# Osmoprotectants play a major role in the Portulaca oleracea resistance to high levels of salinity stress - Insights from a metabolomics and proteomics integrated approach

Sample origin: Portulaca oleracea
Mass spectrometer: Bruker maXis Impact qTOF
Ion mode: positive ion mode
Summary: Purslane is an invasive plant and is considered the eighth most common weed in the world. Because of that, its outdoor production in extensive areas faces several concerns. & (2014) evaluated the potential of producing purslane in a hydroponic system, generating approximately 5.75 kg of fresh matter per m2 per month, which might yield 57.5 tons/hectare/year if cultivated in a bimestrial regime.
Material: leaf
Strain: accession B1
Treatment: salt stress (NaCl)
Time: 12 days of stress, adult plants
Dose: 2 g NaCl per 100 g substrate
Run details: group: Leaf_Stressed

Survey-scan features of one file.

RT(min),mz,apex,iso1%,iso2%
16.49,723.0,1.5e3,-,-
16.50,167.0,1.8e3,-,-
16.50,391.3,1.5e3,-,-
16.50,551.6,1.3e3,-,-
16.50,88.0,2.3e3,-,-
16.50,147.1,1.5e3,-,-
16.51,283.3,2.1e3,-,-
16.52,722.5,1.7e3,-,-
16.53,160.0,1.3e3,-,-
16.53,81.0,1.5e3,-,-
16.54,610.2,2.1e3,-,-
16.54,457.3,2.1e3,-,-
16.54,283.3,1.4e3,-,-
16.55,698.4,1.2e3,-,-
16.57,551.6,1.3e3,-,-
16.57,751.5,1.5e3,-,-
16.58,241.2,2.0e3,-,-
16.58,754.0,2.0e3,-,-
16.58,684.6,1.4e3,-,-
16.58,410.3,2.0e3,-,-
16.59,385.3,1.3e3,-,-
16.60,372.3,1.6e3,-,-
16.60,129.1,2.0e3,-,-
16.60,395.3,1.9e3,-,-
16.60,501.4,1.8e3,-,-
16.60,723.0,1.0e3,-,-
16.61,162.0,1.5e3,-,-
16.61,752.0,1.4e3,-,-
16.62,429.3,1.4e3,-,-
16.62,606.4,1.3e3,-,-
16.62,557.4,1.1e3,-,-
16.62,391.3,1.8e3,-,-
16.63,540.4,1.5e3,-,-
16.63,239.1,1.4e3,-,-
16.64,325.3,1.9e3,-,-
16.64,496.3,1.6e3,-,-
16.65,195.1,2.1e3,-,-
16.65,106.0,1.2e3,-,-
16.65,458.3,1.8e3,-,-
16.65,754.5,1.8e3,-,-
16.66,250.2,1.6e3,-,-
16.66,452.4,1.5e3,-,-
16.66,160.0,1.4e3,-,-
16.67,414.3,1.1e3,-,-
16.68,645.5,1.2e3,-,-
16.68,377.3,1.6e3,-,-
16.68,557.1,1.4e3,-,-
16.69,473.2,2.2e3,-,-
16.69,640.5,2.0e3,-,-
16.69,547.2,1.5e3,-,-
16.70,339.3,1.6e3,-,-
16.70,193.0,1.5e3,-,-
16.70,611.3,1.4e3,-,-
16.72,722.5,1.7e3,-,-
16.72,570.5,1.4e3,-,-
16.73,611.4,1.3e3,-,-
16.74,480.2,2.1e3,-,-
16.74,596.5,1.9e3,-,-
16.74,494.6,1.6e3,-,-
16.75,601.5,1.3e3,-,-
16.76,540.4,1.1e3,-,-
16.76,610.1,2.0e3,-,-
16.76,469.4,1.6e3,-,-
16.76,570.5,1.3e3,-,-
16.76,752.0,1.2e3,-,-
16.77,725.0,1.2e3,-,-
16.78,754.5,1.9e3,-,-
16.78,162.0,1.4e3,-,-
16.78,385.2,1.3e3,-,-
16.78,409.3,1.3e3,-,-
16.79,665.0,1.7e3,-,-
16.79,144.0,1.7e3,-,-
16.80,394.3,1.9e3,-,-
16.80,469.4,1.4e3,-,-
16.80,552.5,1.7e3,-,-
16.80,160.0,1.4e3,-,-
16.81,477.8,1.6e3,-,-
16.81,339.3,1.4e3,-,-
16.82,606.9,1.6e3,-,-
16.82,611.4,1.5e3,-,-
16.82,458.4,1.3e3,-,-
16.82,616.9,1.2e3,-,-
16.83,98.0,1.4e3,-,-
16.84,696.5,1.5e3,-,-
16.84,250.2,2.1e3,-,-
16.85,664.5,2.2e3,-,-
16.85,557.4,1.7e3,-,-
16.85,301.1,1.6e3,-,-
16.86,469.4,2.1e3,-,-
16.86,150.1,1.5e3,-,-
16.87,383.3,1.2e3,-,-
16.88,357.1,1.8e3,-,-
16.88,523.3,2.6e3,-,-
16.88,513.4,2.3e3,-,-
16.88,385.2,1.8e3,-,-
16.88,610.1,1.4e3,-,-
16.90,81.0,1.9e3,-,-
16.90,179.1,1.8e3,-,-
16.90,469.3,1.8e3,-,-
16.90,756.5,1.7e3,-,-
16.90,727.5,1.4e3,-,-
16.91,425.4,1.7e3,-,-
16.91,757.0,1.6e3,-,-
16.91,294.9,1.6e3,-,-
16.92,367.1,2.0e3,-,-
16.93,217.1,2.5e3,-,-
16.93,362.9,2.4e3,-,-
16.93,507.1,2.3e3,-,-
16.93,370.3,2.0e3,-,-
16.93,531.4,1.7e3,-,-
16.93,626.4,1.6e3,-,-
16.93,135.0,1.6e3,-,-
16.93,547.2,1.4e3,-,-
16.93,326.3,2.5e3,-,-
16.93,698.4,1.4e3,-,-
16.94,501.4,2.4e3,-,-
16.94,545.4,2.3e3,-,-
16.94,349.2,2.1e3,-,-
16.94,150.1,1.7e3,-,-
16.94,814.5,1.2e3,-,-
16.94,81.0,2.6e3,-,-
16.94,414.3,1.6e3,-,-
16.95,612.4,2.0e3,-,-
16.95,232.9,1.8e3,-,-
16.95,669.9,2.6e3,-,-
16.95,339.3,1.8e3,-,-
16.95,668.0,1.5e3,-,-
16.96,310.9,2.3e3,-,-
16.96,103.1,2.0e3,-,-
16.96,619.9,1.7e3,-,-
16.96,619.4,2.2e3,-,-
16.96,172.1,2.0e3,-,-
16.96,696.0,1.6e3,-,-
16.96,409.2,1.5e3,-,-
16.97,677.4,2.1e3,-,-
16.97,523.6,1.8e3,-,-
16.97,496.4,1.2e3,-,-
16.98,473.3,1.5e3,-,-
16.99,617.4,1.6e3,-,-
17.00,455.1,2.2e3,-,-
17.00,557.1,1.8e3,-,-
17.00,530.8,1.5e3,-,-
17.00,614.8,1.2e3,-,-
17.00,429.3,1.6e3,-,-
17.00,114.9,1.6e3,-,-
17.01,630.8,1.7e3,-,-
17.01,250.9,1.4e3,-,-
17.01,610.2,1.4e3,-,-
17.01,546.8,2.4e3,-,-
17.01,358.8,1.7e3,-,-
17.01,371.3,1.4e3,-,-
17.01,304.3,1.3e3,-,-
17.03,232.1,2.2e3,-,-
17.03,494.6,2.1e3,-,-
17.03,562.8,1.9e3,-,-
17.03,675.4,1.9e3,-,-
17.03,409.3,1.8e3,-,-
17.03,551.6,1.4e3,-,-
17.03,222.8,2.3e3,-,-
17.03,606.9,1.8e3,-,-
17.03,510.8,1.6e3,-,-
17.04,665.0,2.5e3,-,-
17.04,674.9,2.4e3,-,-
17.04,266.8,1.9e3,-,-
17.04,482.4,1.5e3,-,-
17.05,265.1,2.5e3,-,-
17.05,751.5,1.3e3,-,-
17.05,521.8,1.6e3,-,-
17.05,229.2,1.4e3,-,-
17.06,139.9,2.6e3,-,-
17.06,780.6,1.3e3,-,-
17.06,343.1,2.4e3,-,-
17.06,406.3,2.3e3,-,-
17.06,422.3,2.1e3,-,-
17.06,471.1,1.8e3,-,-
17.07,195.1,2.0e3,-,-
17.07,327.1,2.0e3,-,-
17.07,241.2,1.7e3,-,-
17.07,401.2,1.2e3,-,-
17.07,303.3,1.2e3,-,-
17.08,261.1,2.1e3,-,-
17.08,485.8,2.1e3,-,-
17.09,135.9,2.6e3,-,-
17.09,469.8,1.8e3,-,-
17.09,334.9,2.5e3,-,-
17.09,222.1,2.4e3,-,-
17.09,297.9,2.2e3,-,-
17.09,284.9,1.9e3,-,-
17.09,273.9,1.8e3,-,-
17.09,232.9,1.8e3,-,-
17.10,307.9,2.5e3,-,-
17.10,289.9,2.3e3,-,-
17.10,108.0,2.1e3,-,-
17.10,80.5,2.0e3,-,-
17.10,118.5,1.8e3,-,-
17.10,304.9,1.6e3,-,-
17.10,120.0,2.5e3,-,-
17.10,107.5,2.2e3,-,-
17.10,299.9,2.0e3,-,-
17.10,79.5,1.7e3,-,-
17.10,266.9,1.7e3,-,-
17.10,121.0,1.6e3,-,-
17.11,116.5,2.4e3,-,-
17.11,121.0,2.4e3,-,-
17.11,77.5,2.1e3,-,-
17.11,115.5,1.7e3,-,-
17.11,158.0,1.7e3,-,-
17.11,174.0,1.7e3,-,-
17.11,248.9,1.4e3,-,-
17.12,105.5,1.9e3,-,-
17.13,147.0,2.2e3,-,-
17.13,161.0,2.0e3,-,-
17.13,197.0,2.4e3,-,-
17.13,300.9,1.8e3,-,-
17.13,277.9,1.7e3,-,-
17.13,336.9,1.6e3,-,-
17.14,278.9,2.1e3,-,-
17.14,271.9,2.0e3,-,-
17.14,138.0,1.9e3,-,-
17.14,159.9,1.8e3,-,-
17.14,276.9,1.7e3,-,-
17.14,259.9,1.9e3,-,-
17.15,94.0,2.6e3,-,-
17.15,123.0,2.3e3,-,-
17.16,161.0,2.1e3,-,-
17.16,136.0,1.5e3,-,-
17.17,77.0,1.6e3,-,-
17.18,191.0,1.5e3,-,-
17.18,190.0,1.4e3,-,-
17.19,105.5,1.6e3,-,-
17.19,177.0,2.2e3,-,-
17.19,151.9,1.6e3,-,-
17.20,295.9,2.3e3,-,-
17.20,313.9,1.5e3,-,-
17.21,134.0,1.4e3,-,-
17.21,174.0,1.4e3,-,-
17.21,270.9,1.3e3,-,-
17.22,172.0,2.4e3,-,-
17.22,81.5,1.3e3,-,-
17.23,200.0,2.5e3,-,-
17.23,112.0,1.8e3,-,-
17.24,275.9,2.1e3,-,-
17.24,258.9,1.8e3,-,-
17.24,145.5,1.6e3,-,-
17.24,323.9,1.5e3,-,-
17.25,282.9,2.1e3,-,-
17.25,184.0,1.9e3,-,-
17.25,381.8,1.5e3,-,-
17.25,512.8,1.4e3,-,-
17.25,231.9,1.4e3,-,-
17.25,280.9,1.3e3,-,-
17.26,426.8,2.1e3,-,-
17.26,161.0,1.7e3,-,-
17.28,190.0,2.4e3,-,-
17.28,313.9,1.9e3,-,-
17.29,191.0,1.5e3,-,-
17.29,167.0,2.1e3,-,-
17.29,147.0,1.7e3,-,-
17.29,168.0,1.2e3,-,-
17.29,328.9,1.1e3,-,-
17.30,284.8,1.5e3,-,-
17.30,149.0,1.3e3,-,-
17.30,149.0,2.6e3,-,-
17.30,149.0,1.8e3,-,-
17.31,271.8,1.6e3,-,-
17.31,103.0,1.2e3,-,-
17.33,113.0,1.1e3,-,-
17.34,231.9,2.0e3,-,-
17.35,115.0,1.4e3,-,-
17.35,200.0,1.3e3,-,-
17.35,202.0,1.4e3,-,-
17.36,111.0,1.7e3,-,-
17.36,277.9,1.6e3,-,-
17.37,225.1,1.3e3,-,-
17.38,200.0,2.5e3,-,-
17.39,194.1,1.9e3,-,-
17.39,471.8,1.5e3,-,-
17.39,174.0,2.3e3,-,-
17.39,237.0,1.1e3,-,-
17.40,173.0,1.2e3,-,-
17.42,275.9,2.2e3,-,-
17.44,408.8,1.1e3,-,-
17.44,305.9,2.6e3,-,-
17.44,264.9,2.3e3,-,-
17.45,172.0,2.6e3,-,-
17.45,194.1,1.9e3,-,-
17.45,149.0,1.4e3,-,-
17.45,99.9,1.3e3,-,-
17.46,246.9,2.0e3,-,-
17.46,280.9,1.7e3,-,-
17.46,103.1,1.8e3,-,-
17.47,183.0,2.6e3,-,-
17.47,161.0,1.5e3,-,-
17.47,295.9,2.2e3,-,-
17.47,115.0,1.5e3,-,-
17.48,130.0,1.2e3,-,-
17.49,225.1,1.2e3,-,-
17.50,287.9,1.7e3,-,-
17.52,105.0,1.9e3,-,-
17.52,176.0,2.1e3,-,-
17.54,161.0,1.7e3,-,-
17.55,158.0,1.2e3,-,-
17.55,155.0,1.1e3,-,-
17.56,98.0,2.5e3,-,-
17.56,154.0,1.3e3,-,-
17.59,172.0,2.5e3,-,-
17.59,426.8,2.0e3,-,-
17.59,183.0,1.8e3,-,-
17.60,149.0,1.7e3,-,-
17.64,143.0,1.5e3,-,-
17.67,149.0,1.5e3,-,-
17.69,86.5,1.6e3,-,-
17.69,98.0,2.5e3,-,-
17.69,110.0,1.3e3,-,-
17.71,119.1,1.5e3,-,-
17.75,149.0,1.3e3,-,-
17.79,154.0,1.6e3,-,-
17.80,174.0,1.3e3,-,-
17.83,105.0,1.6e3,-,-
17.84,176.0,1.6e3,-,-
17.84,149.0,1.7e3,-,-
17.85,98.0,1.4e3,-,-
17.86,196.0,1.5e3,-,-
17.87,105.0,1.2e3,-,-
17.88,104.5,1.5e3,-,-
17.90,98.0,1.9e3,-,-
17.92,105.0,1.4e3,-,-
17.94,119.1,1.5e3,-,-
17.96,129.0,1.6e3,-,-
17.96,174.0,1.5e3,-,-
17.97,149.0,2.3e3,-,-
18.03,96.5,1.9e3,-,-
18.08,146.0,1.5e3,-,-
18.09,172.0,1.3e3,-,-
18.16,99.5,1.5e3,-,-
18.18,135.9,1.7e3,-,-
18.20,219.0,1.4e3,-,-
18.23,95.5,1.5e3,-,-
18.31,131.0,1.5e3,-,-
18.33,119.1,1.4e3,-,-
18.36,96.5,1.7e3,-,-
18.38,178.0,1.6e3,-,-
18.43,119.1,1.4e3,-,-
18.48,135.9,1.9e3,-,-
18.53,96.5,1.4e3,-,-
18.53,131.0,1.5e3,-,-
18.59,119.1,1.3e3,-,-
18.62,105.0,1.7e3,-,-
18.62,107.0,1.2e3,-,-
18.71,119.1,1.3e3,-,-
18.78,149.0,2.1e3,-,-
18.79,105.0,1.7e3,-,-
18.87,105.0,1.8e3,-,-
18.88,114.0,1.6e3,-,-
18.89,96.5,1.3e3,-,-
18.91,98.5,1.4e3,-,-
18.93,201.0,1.4e3,-,-
18.93,102.1,2.1e3,-,-
18.94,97.0,1.4e3,-,-
18.97,119.1,1.7e3,-,-
19.01,114.0,1.3e3,-,-
19.02,98.5,1.5e3,-,-
19.05,238.0,1.6e3,-,-
19.06,96.5,1.5e3,-,-
19.11,105.0,1.6e3,-,-
19.11,175.0,1.4e3,-,-
19.13,238.0,1.8e3,-,-
19.14,96.5,1.6e3,-,-
19.15,205.0,1.6e3,-,-
19.15,98.5,1.4e3,-,-
19.24,205.0,2.0e3,-,-
19.29,102.1,1.5e3,-,-
19.36,103.1,2.1e3,-,-
19.37,105.0,1.7e3,-,-
19.37,205.0,1.4e3,-,-
19.38,119.1,1.7e3,-,-
19.42,238.0,1.3e3,-,-
19.42,102.1,1.2e3,-,-
19.43,119.1,1.5e3,-,-
19.47,175.0,1.3e3,-,-
19.50,102.1,1.3e3,-,-
19.50,238.0,1.6e3,-,-
19.52,205.0,1.2e3,-,-
19.53,96.5,1.7e3,-,-
19.58,119.1,1.4e3,-,-
19.67,96.5,1.3e3,-,-
19.69,105.0,2.0e3,-,-
19.70,119.1,1.6e3,-,-
19.75,96.0,1.2e3,-,-
19.82,96.5,1.8e3,-,-
19.86,119.1,1.3e3,-,-
19.86,220.0,1.6e3,-,-
19.94,102.1,1.3e3,-,-
20.01,119.1,1.6e3,-,-
20.04,149.0,1.6e3,-,-
20.06,236.0,2.1e3,-,-
